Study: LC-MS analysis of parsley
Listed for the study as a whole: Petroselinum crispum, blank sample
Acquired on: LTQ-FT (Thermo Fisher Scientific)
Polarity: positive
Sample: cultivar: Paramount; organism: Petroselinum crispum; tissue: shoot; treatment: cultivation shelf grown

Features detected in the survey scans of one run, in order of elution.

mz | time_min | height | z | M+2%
552.8730 | 82.82 | 5.0e4 | - | -
952.5915 | 82.88 | 7.3e4 | 1 | -
502.6004 | 82.94 | 3.7e4 | - | -
614.2828 | 82.97 | 5.7e4 | - | -
552.8564 | 82.97 | 5.3e4 | - | -
691.0648 | 82.97 | 4.7e4 | - | -
614.3159 | 83.18 | 4.1e4 | - | -
614.3052 | 83.25 | 5.2e4 | - | -
552.8770 | 83.25 | 4.3e4 | - | -
691.0908 | 83.25 | 4.1e4 | - | -
614.2898 | 83.31 | 4.1e4 | - | -
552.8651 | 83.31 | 3.8e4 | - | -
691.0740 | 83.31 | 3.7e4 | - | -
552.8732 | 83.44 | 3.7e4 | - | -
433.2583 | 83.46 | 1.2e5 | 1 | -
450.2850 | 83.46 | 7.4e4 | 1 | -
614.3013 | 83.46 | 4.2e4 | - | -
691.0883 | 83.46 | 3.9e4 | - | -
455.2404 | 83.49 | 6.7e4 | 1 | -
471.2143 | 83.52 | 1.3e5 | 1 | 7
886.5442 | 83.59 | 8.8e4 | 1 | 15
907.5790 | 83.69 | 1.1e5 | 1 | 11
522.2826 | 84.06 | 7.2e4 | 1 | -
565.1470 | 84.19 | 4.3e4 | 1 | -
517.3522 | 84.26 | 4.7e4 | 1 | -
714.4424 | 84.31 | 8.3e4 | 1 | 9
679.4052 | 84.31 | 6.3e4 | 1 | 10
719.3981 | 84.31 | 4.9e4 | 1 | -
735.3712 | 84.31 | 4.5e4 | 1 | -
327.2713 | 84.90 | 4.0e4 | - | -
534.3636 | 85.79 | 4.8e4 | 1 | -
614.3160 | 85.89 | 4.4e4 | - | -
691.0918 | 85.95 | 3.8e4 | - | -
614.3043 | 86.05 | 4.6e4 | - | -
552.8753 | 86.08 | 3.9e4 | - | -
480.3082 | 86.18 | 9.6e4 | 1 | -
658.4078 | 86.41 | 5.7e4 | 1 | -
203.0331 | 86.70 | 5.2e4 | - | -
614.2879 | 86.70 | 3.8e4 | - | -
552.8606 | 86.70 | 3.8e4 | - | -
244.0600 | 86.80 | 8.5e4 | - | -
496.3394 | 86.80 | 4.0e4 | - | -
327.2713 | 86.84 | 3.6e4 | - | -
614.2949 | 86.87 | 6.9e4 | - | -
552.8678 | 86.87 | 6.4e4 | - | -
691.0784 | 86.87 | 6.3e4 | - | -
502.6072 | 86.87 | 3.8e4 | - | -
1120.6105 | 86.90 | 4.7e4 | - | -
204.0365 | 86.90 | 3.7e4 | - | -
562.9529 | 86.94 | 7.7e4 | - | -
843.0974 | 86.94 | 7.4e4 | - | -
519.2123 | 86.94 | 6.8e4 | 1 | -
552.8824 | 86.94 | 6.7e4 | - | -
967.4222 | 86.94 | 6.2e4 | - | -
516.9729 | 86.94 | 6.1e4 | - | -
561.1957 | 86.94 | 5.6e4 | - | -
560.3213 | 86.94 | 5.4e4 | - | -
1124.1138 | 86.94 | 5.2e4 | - | -
747.0879 | 86.94 | 5.1e4 | - | -
675.7513 | 86.94 | 4.8e4 | - | -
612.6466 | 86.94 | 4.7e4 | - | -
481.1342 | 86.94 | 4.2e4 | - | -
847.0694 | 86.94 | 4.1e4 | - | -
1382.1474 | 86.94 | 4.0e4 | - | -
911.3694 | 86.97 | 7.3e4 | 1 | 23
962.2446 | 86.97 | 7.1e4 | - | -
750.2051 | 86.97 | 6.4e4 | - | -
614.7412 | 86.97 | 5.8e4 | - | -
562.0730 | 86.97 | 5.1e4 | - | -
453.6136 | 86.97 | 4.7e4 | 1 | -
748.6432 | 86.97 | 4.6e4 | - | -
677.0235 | 86.97 | 4.3e4 | - | -
695.2028 | 87.00 | 1.3e5 | 2 | -
614.3085 | 87.00 | 9.1e4 | - | -
552.8767 | 87.00 | 8.1e4 | - | -
691.0961 | 87.00 | 7.9e4 | - | -
568.1448 | 87.00 | 7.8e4 | 2 | -
502.6194 | 87.00 | 5.7e4 | - | -
789.8220 | 87.00 | 4.4e4 | - | -
518.4636 | 87.00 | 4.3e4 | - | -
502.6276 | 87.03 | 3.7e4 | - | -
651.1555 | 87.07 | 5.4e4 | - | -
1127.6387 | 87.07 | 4.1e4 | - | -
1122.3588 | 87.10 | 4.4e4 | - | -
614.3242 | 87.16 | 6.7e4 | - | -
691.1123 | 87.16 | 6.1e4 | - | -
552.8937 | 87.16 | 5.9e4 | - | -
552.8708 | 87.29 | 4.0e4 | - | -
614.3130 | 87.94 | 3.8e4 | - | -
557.4564 | 87.98 | 5.8e4 | 1 | -
614.2933 | 88.09 | 3.8e4 | - | -
546.3189 | 88.22 | 7.9e4 | 1 | 7
614.3178 | 88.26 | 3.8e4 | - | -
614.3357 | 88.36 | 3.6e4 | - | -
327.2713 | 88.70 | 4.8e4 | - | -
623.3788 | 88.84 | 8.4e4 | 1 | 9
658.4160 | 88.87 | 1.4e5 | 1 | 6
679.3455 | 88.87 | 1.1e5 | 1 | 9
663.3715 | 88.87 | 9.5e4 | 1 | 10
605.3686 | 88.91 | 4.1e4 | 1 | -
614.3289 | 88.94 | 3.8e4 | - | -
506.3243 | 89.05 | 6.2e4 | 1 | -
614.2960 | 89.15 | 4.4e4 | - | -
552.8681 | 89.15 | 3.9e4 | - | -
552.8984 | 89.22 | 3.8e4 | - | -
614.3027 | 89.29 | 4.7e4 | - | -
552.8737 | 89.29 | 4.1e4 | - | -
691.0842 | 89.29 | 3.7e4 | - | -
825.3699 | 89.42 | 1.4e5 | 1 | 14
808.6256 | 89.52 | 4.9e4 | - | -
534.2958 | 89.52 | 3.7e4 | - | -
614.3048 | 89.55 | 4.6e4 | - | -
614.3118 | 89.59 | 4.0e4 | - | -
552.8822 | 89.59 | 3.7e4 | - | -
614.2949 | 89.83 | 4.0e4 | - | -
614.3159 | 90.05 | 3.8e4 | - | -
357.2035 | 90.33 | 3.7e4 | 1 | -
552.8663 | 90.36 | 3.9e4 | - | -
373.1775 | 90.40 | 5.1e4 | 1 | -
614.3269 | 90.43 | 4.0e4 | - | -
327.2714 | 90.60 | 4.9e4 | - | -
747.3719 | 90.70 | 9.3e4 | 1 | 6
726.4422 | 90.74 | 1.4e5 | 1 | 11
731.3977 | 90.74 | 5.9e4 | 1 | -
658.4080 | 90.77 | 3.8e4 | 1 | -
614.2990 | 90.84 | 3.7e4 | - | -
282.2791 | 91.05 | 3.8e4 | 1 | -
614.2869 | 91.12 | 4.1e4 | - | -
552.8616 | 91.16 | 3.7e4 | - | -
295.2267 | 91.23 | 6.5e4 | 1 | -
277.2162 | 91.23 | 4.6e4 | 1 | -
614.2967 | 91.30 | 4.0e4 | - | -
853.4954 | 91.48 | 4.5e4 | 1 | 20
888.5322 | 91.52 | 6.7e4 | 1 | 18
658.4161 | 91.55 | 9.3e4 | 1 | -
679.3457 | 91.55 | 6.4e4 | 1 | 8
327.2714 | 91.55 | 5.2e4 | 1 | -
601.4254 | 91.69 | 1.2e5 | 1 | 9
583.4148 | 91.69 | 9.6e4 | 1 | 11
634.4081 | 91.72 | 5.7e4 | 1 | -
377.1020 | 91.76 | 4.0e4 | 1 | -
614.2748 | 91.76 | 3.7e4 | - | -
282.2791 | 91.82 | 3.7e4 | 1 | -
552.8758 | 91.93 | 3.7e4 | - | -
327.2713 | 92.00 | 5.2e4 | - | -
552.8826 | 92.00 | 3.6e4 | - | -
705.3612 | 92.03 | 8.2e4 | 1 | 7
689.3874 | 92.03 | 6.2e4 | 1 | 10
614.3111 | 92.03 | 4.1e4 | - | -
684.4320 | 92.06 | 1.1e5 | 1 | 8
614.2994 | 92.13 | 4.1e4 | - | -
327.2714 | 92.20 | 5.9e4 | - | -
614.3347 | 92.34 | 3.7e4 | - | -
614.3088 | 92.74 | 4.8e4 | - | -
552.8799 | 92.74 | 4.0e4 | - | -
1071.5686 | 92.81 | 3.8e4 | 3 | -
1072.5712 | 92.92 | 4.6e4 | 1 | -
726.4425 | 92.98 | 4.4e4 | 1 | -
691.0950 | 92.98 | 3.7e4 | - | -
614.2910 | 93.27 | 4.3e4 | - | -
552.8626 | 93.27 | 4.0e4 | - | -
691.0763 | 93.27 | 3.6e4 | - | -
660.4319 | 93.51 | 3.6e4 | 1 | -
614.3143 | 93.61 | 4.0e4 | - | -
614.2995 | 93.75 | 3.7e4 | - | -
827.3852 | 93.79 | 7.7e4 | 1 | 16
614.3092 | 93.92 | 4.9e4 | - | -
691.0936 | 93.92 | 4.2e4 | - | -
651.4257 | 93.92 | 3.6e4 | 1 | -
617.4201 | 93.99 | 1.4e5 | - | -
583.4148 | 93.99 | 1.0e5 | 1 | 12
601.4254 | 93.99 | 6.4e4 | 1 | -
614.3235 | 94.03 | 4.4e4 | - | -
635.4308 | 94.06 | 8.9e4 | 1 | -
614.3148 | 94.10 | 4.7e4 | - | -
691.1018 | 94.10 | 4.2e4 | - | -
614.2980 | 94.20 | 4.6e4 | - | -
552.8723 | 94.20 | 4.1e4 | - | -
691.0808 | 94.20 | 3.8e4 | - | -
421.2010 | 94.29 | 5.2e4 | 1 | -
684.4322 | 94.29 | 4.3e4 | 1 | -
614.3362 | 94.33 | 4.7e4 | - | -
691.1214 | 94.33 | 4.2e4 | - | -
552.9011 | 94.33 | 4.2e4 | - | -
614.3271 | 94.36 | 4.1e4 | - | -
889.3863 | 94.40 | 3.9e4 | 1 | 23
552.9070 | 94.47 | 4.2e4 | - | -
796.5219 | 94.47 | 4.1e4 | 1 | -
614.3478 | 94.50 | 4.5e4 | - | -
552.9146 | 94.50 | 4.0e4 | - | -
700.4540 | 94.63 | 6.1e4 | 1 | -
477.1545 | 94.73 | 9.0e4 | 1 | -
515.1105 | 94.73 | 5.6e4 | 1 | -
698.4238 | 94.76 | 4.1e4 | - | -
691.1137 | 94.79 | 4.1e4 | - | -
664.4140 | 94.83 | 1.1e5 | 1 | -
614.3206 | 94.83 | 4.4e4 | - | -
691.1069 | 94.83 | 3.7e4 | - | -
704.4066 | 94.86 | 9.4e4 | - | -
552.8905 | 94.86 | 3.8e4 | - | -
501.3576 | 94.89 | 1.1e5 | 1 | 7
691.0920 | 94.96 | 4.0e4 | - | -
614.3265 | 95.05 | 3.9e4 | - | -
614.2915 | 95.12 | 4.6e4 | - | -
552.8660 | 95.12 | 3.9e4 | - | -
691.0789 | 95.12 | 3.9e4 | - | -
618.4220 | 95.15 | 4.7e4 | - | -
287.0914 | 95.18 | 5.9e4 | - | -
617.4202 | 95.25 | 1.3e5 | - | -
552.8819 | 95.25 | 4.6e4 | - | -
614.3142 | 95.28 | 5.4e4 | - | -
635.4310 | 95.31 | 6.5e4 | 1 | -
614.3263 | 95.34 | 4.8e4 | - | -
763.4181 | 95.44 | 9.7e4 | 1 | 14
531.3682 | 95.44 | 5.6e4 | 1 | -
614.2940 | 95.44 | 5.1e4 | - | -
409.1776 | 95.48 | 1.2e5 | 1 | 8
715.4033 | 95.48 | 5.4e4 | 1 | -
614.3032 | 95.54 | 5.4e4 | - | -
552.8734 | 95.54 | 4.8e4 | - | -
691.0883 | 95.54 | 4.5e4 | - | -
601.4254 | 95.74 | 7.1e4 | 1 | -
604.3484 | 95.74 | 3.7e4 | 1 | -
552.8895 | 95.77 | 4.2e4 | - | -
583.4148 | 95.80 | 8.2e4 | - | -
552.8808 | 95.94 | 3.9e4 | - | -
327.2714 | 96.01 | 7.0e4 | - | -
614.3234 | 96.01 | 4.2e4 | - | -
614.3315 | 96.05 | 4.9e4 | - | -
552.8987 | 96.05 | 4.2e4 | - | -
327.2714 | 96.39 | 7.2e4 | 1 | -
614.3147 | 96.39 | 4.2e4 | - | -
796.5216 | 96.39 | 3.6e4 | 1 | 22
698.4477 | 96.43 | 1.3e5 | 1 | 7
719.3774 | 96.43 | 8.5e4 | 1 | -
703.4033 | 96.43 | 4.4e4 | 1 | -
552.8841 | 96.43 | 3.6e4 | - | -
614.2921 | 96.60 | 5.0e4 | - | -
864.5266 | 96.71 | 6.0e4 | 1 | -
691.0912 | 96.74 | 3.9e4 | - | -
847.5003 | 96.74 | 3.7e4 | 1 | -
327.2714 | 96.78 | 7.0e4 | 1 | -
614.3020 | 96.78 | 5.5e4 | - | -
552.8731 | 96.78 | 4.7e4 | - | -
839.4713 | 96.93 | 6.4e4 | 1 | -
731.3773 | 96.93 | 5.1e4 | 1 | -
818.5417 | 96.96 | 7.6e4 | 1 | 17
710.4479 | 96.96 | 5.8e4 | 1 | -
1067.5741 | 97.00 | 5.0e4 | - | -
1066.2375 | 97.04 | 8.9e4 | 3 | -
614.3156 | 97.04 | 3.6e4 | - | -
691.0775 | 97.07 | 4.5e4 | - | -
473.3626 | 97.18 | 1.1e5 | 1 | -
614.2796 | 97.18 | 5.5e4 | - | -
691.0584 | 97.21 | 3.8e4 | - | -
614.2655 | 97.28 | 4.8e4 | - | -
552.8412 | 97.28 | 4.2e4 | - | -
691.0452 | 97.28 | 3.9e4 | - | -
885.4557 | 97.32 | 9.0e4 | 1 | 18
847.5001 | 97.35 | 6.6e4 | 1 | 18
940.5795 | 97.35 | 3.7e4 | 1 | -
691.0888 | 97.39 | 4.4e4 | - | -
614.3032 | 97.50 | 5.0e4 | - | -
552.8759 | 97.50 | 4.4e4 | - | -
614.2896 | 97.61 | 5.5e4 | - | -
552.8611 | 97.61 | 4.8e4 | - | -
797.5050 | 97.61 | 4.1e4 | 1 | -
691.0705 | 97.64 | 4.6e4 | - | -
618.4288 | 97.64 | 4.3e4 | 1 | -
614.2703 | 97.68 | 4.1e4 | - | -
691.0660 | 97.71 | 4.4e4 | - | -
403.2327 | 97.71 | 4.2e4 | 1 | -
552.8742 | 97.77 | 4.2e4 | - | -
327.2714 | 97.81 | 8.5e4 | 1 | -
614.3117 | 97.81 | 4.1e4 | - | -
796.5214 | 97.84 | 1.0e5 | 1 | -
817.4507 | 97.88 | 7.4e4 | 1 | 12
803.3854 | 97.91 | 1.2e5 | 1 | -
801.4768 | 97.91 | 4.9e4 | 1 | -
847.5000 | 97.91 | 4.4e4 | - | -
864.5265 | 97.94 | 1.4e5 | 1 | 13
885.4557 | 97.94 | 8.4e4 | 1 | 15
753.4769 | 97.94 | 3.8e4 | 1 | -
614.2977 | 97.98 | 5.2e4 | - | -
327.2714 | 98.01 | 7.4e4 | - | -
614.2827 | 98.08 | 4.6e4 | - | -
625.2661 | 98.12 | 4.6e4 | 1 | -
552.8554 | 98.12 | 4.0e4 | - | -
614.2731 | 98.22 | 4.7e4 | - | -
691.0549 | 98.22 | 4.3e4 | - | -
552.8463 | 98.22 | 3.8e4 | - | -
409.2737 | 98.28 | 8.3e4 | 1 | -
688.5210 | 98.28 | 4.0e4 | 1 | -
709.4506 | 98.36 | 5.4e4 | 1 | -
691.0775 | 98.36 | 4.1e4 | - | -
583.4149 | 98.36 | 3.8e4 | - | -
527.1834 | 98.43 | 7.5e4 | 1 | -
489.2274 | 98.43 | 6.7e4 | 1 | -
614.3075 | 98.47 | 4.4e4 | - | -
552.8791 | 98.47 | 4.2e4 | - | -
691.0943 | 98.47 | 3.8e4 | - | -
665.4245 | 98.70 | 6.9e4 | 1 | -
282.2792 | 98.70 | 3.7e4 | 1 | -
614.2997 | 98.76 | 4.7e4 | - | -
614.2883 | 98.86 | 6.3e4 | - | -
691.0685 | 98.86 | 5.5e4 | - | -
552.8599 | 98.86 | 5.3e4 | - | -
502.6016 | 98.86 | 3.7e4 | - | -
700.4638 | 98.93 | 8.5e4 | 1 | 11
616.4147 | 98.93 | 7.2e4 | - | -
721.3931 | 98.93 | 4.4e4 | 1 | -
794.5063 | 98.96 | 5.9e4 | 1 | -
552.8342 | 99.03 | 3.8e4 | - | -
943.5194 | 99.06 | 1.3e5 | 1 | 22
961.4986 | 99.06 | 6.0e4 | 1 | -
639.4028 | 99.10 | 9.7e4 | 1 | -
621.3981 | 99.13 | 6.8e4 | 1 | -
614.2732 | 99.13 | 6.8e4 | - | -
552.8501 | 99.13 | 5.8e4 | - | -
691.0545 | 99.13 | 5.5e4 | - | -
502.5911 | 99.13 | 4.1e4 | - | -
820.5583 | 99.16 | 9.8e4 | 1 | -
655.3976 | 99.16 | 4.1e4 | - | -
671.3713 | 99.16 | 3.8e4 | - | -
614.2652 | 99.22 | 6.9e4 | - | -
552.8413 | 99.22 | 5.9e4 | - | -
691.0450 | 99.22 | 5.4e4 | - | -
502.5841 | 99.22 | 4.0e4 | - | -
841.4877 | 99.22 | 3.9e4 | 1 | -
633.4156 | 99.25 | 7.4e4 | 1 | -
614.2444 | 99.28 | 4.1e4 | - | -
601.4166 | 99.31 | 8.9e4 | - | -
614.2947 | 99.37 | 4.4e4 | - | -
691.0806 | 99.37 | 3.7e4 | - | -
655.3764 | 99.40 | 1.2e5 | 1 | -
582.4028 | 99.40 | 1.0e5 | - | -
599.3931 | 99.40 | 6.3e4 | 1 | -
502.5961 | 99.43 | 3.8e4 | - | -
552.8506 | 99.46 | 5.0e4 | - | -
614.2571 | 99.49 | 4.6e4 | - | -
282.2791 | 99.49 | 4.0e4 | 1 | -
577.3720 | 99.53 | 6.3e4 | 1 | -
552.8341 | 99.53 | 3.9e4 | - | -
614.2639 | 99.56 | 5.8e4 | - | -
815.4355 | 99.70 | 1.1e5 | 1 | 7
799.4616 | 99.76 | 4.6e4 | 1 | -
533.3454 | 99.86 | 4.7e4 | 1 | -
666.6041 | 99.98 | 5.4e4 | - | -
552.8709 | 99.98 | 4.6e4 | - | -
282.2791 | 100.08 | 5.0e4 | - | -
789.7934 | 100.08 | 4.2e4 | - | -
614.2715 | 100.11 | 6.7e4 | - | -
717.5248 | 100.11 | 6.6e4 | - | -
691.0562 | 100.11 | 5.7e4 | - | -
614.2530 | 100.15 | 7.5e4 | - | -
970.6117 | 100.15 | 6.3e4 | 1 | 21
420.1933 | 100.15 | 3.8e4 | - | -
502.5991 | 100.18 | 4.4e4 | - | -
639.5568 | 100.21 | 3.9e4 | 1 | -
614.2919 | 100.25 | 8.6e4 | - | -
552.8650 | 100.25 | 7.7e4 | - | -
691.0768 | 100.25 | 7.0e4 | - | -
720.5055 | 100.28 | 6.3e4 | 1 | -
502.6063 | 100.28 | 5.0e4 | - | -
718.5281 | 100.28 | 3.7e4 | - | -
614.3034 | 100.31 | 9.4e4 | - | -
502.6143 | 100.31 | 5.7e4 | - | -
789.8061 | 100.31 | 4.7e4 | - | -
394.9135 | 100.31 | 4.2e4 | - | -
663.4439 | 100.31 | 4.0e4 | - | -
339.1592 | 100.35 | 4.2e4 | - | -
691.4419 | 100.37 | 3.8e4 | 1 | -
747.4087 | 100.41 | 1.3e5 | 1 | 14
662.4397 | 100.41 | 9.9e4 | - | -
731.4348 | 100.41 | 5.6e4 | 1 | -
909.4790 | 100.41 | 3.8e4 | - | -
619.4306 | 100.44 | 1.3e5 | 1 | -
601.4273 | 100.44 | 5.7e4 | 1 | -
888.5492 | 100.44 | 4.7e4 | - | -
855.5460 | 100.44 | 3.8e4 | 1 | -
799.4618 | 100.47 | 8.1e4 | 1 | -
839.4723 | 100.50 | 7.3e4 | 1 | -
651.1562 | 100.56 | 8.4e4 | - | -
614.2554 | 100.56 | 4.6e4 | - | -
790.5901 | 100.56 | 3.6e4 | 1 | -
789.7779 | 100.59 | 4.3e4 | - | -
614.2802 | 100.62 | 8.4e4 | - | -
691.0651 | 100.62 | 7.4e4 | - | -
581.4207 | 100.62 | 5.6e4 | 1 | -
655.3977 | 100.62 | 4.8e4 | - | -
552.8573 | 100.66 | 7.9e4 | - | -
502.5990 | 100.66 | 5.5e4 | - | -
742.4893 | 100.66 | 4.6e4 | 1 | -
421.2011 | 100.66 | 4.3e4 | 1 | -
519.9627 | 100.66 | 4.0e4 | - | -
811.5192 | 100.66 | 3.7e4 | 1 | -
1105.6851 | 100.66 | 3.7e4 | - | -
691.0853 | 100.69 | 6.2e4 | - | -
759.4088 | 100.69 | 5.2e4 | 1 | -
738.4797 | 100.72 | 8.5e4 | 1 | -
